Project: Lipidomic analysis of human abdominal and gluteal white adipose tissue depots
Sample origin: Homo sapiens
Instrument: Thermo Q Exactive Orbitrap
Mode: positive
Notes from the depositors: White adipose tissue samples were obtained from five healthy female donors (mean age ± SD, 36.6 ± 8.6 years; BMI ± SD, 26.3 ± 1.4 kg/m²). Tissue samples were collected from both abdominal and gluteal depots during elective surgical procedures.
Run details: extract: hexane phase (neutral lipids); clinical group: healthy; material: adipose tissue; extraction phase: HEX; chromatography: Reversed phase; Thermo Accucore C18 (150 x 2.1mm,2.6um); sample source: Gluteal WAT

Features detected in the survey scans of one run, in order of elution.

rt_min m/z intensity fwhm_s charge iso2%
30.84 335.258 8.0e4 24 - -
30.88 906.832 1.8e5 21 - -
30.92 442.303 2.2e5 471 - -
30.92 275.201 1.0e5 165 - -
30.92 416.355 1.0e5 53 - -
30.92 425.136 9.2e4 90 - -
30.97 260.950 8.4e4 82 - -
31.01 415.274 3.3e5 452 - -
31.01 291.254 2.4e5 558 - -
31.01 251.164 9.9e4 337 - -
31.06 450.897 1.0e5 180 - -
31.06 459.303 9.9e4 66 - -
31.06 363.173 9.5e4 37 - -
31.06 765.645 8.2e4 53 - -
31.14 686.441 1.3e5 321 - -
31.14 919.817 1.1e5 77 - -
31.14 596.902 7.6e4 13 - -
31.19 614.820 3.7e5 284 - -
31.19 478.180 8.8e4 32 - -
31.19 261.222 8.5e4 29 - -
31.19 652.554 7.9e4 21 - -
31.19 305.174 7.5e4 32 - -
31.23 682.808 3.1e5 268 - -
31.28 284.994 1.4e5 319 - -
31.32 293.174 1.1e5 340 - -
31.32 299.148 9.0e4 48 - -
31.32 335.258 8.9e4 21 - -
31.32 846.487 7.4e4 35 - -
31.37 261.078 1.9e5 351 - -
31.37 439.873 1.2e5 313 - -
31.37 464.913 1.0e5 119 - -
31.41 425.216 3.5e5 500 - -
31.41 333.301 9.4e4 348 - -
31.41 898.737 9.1e4 53 - -
31.41 518.885 8.7e4 13 - -
31.41 351.253 8.1e4 56 - -
31.41 521.458 7.6e4 37 - -
31.46 284.911 2.4e5 511 - -
31.50 412.854 3.9e5 455 - -
31.50 684.805 2.0e5 252 - -
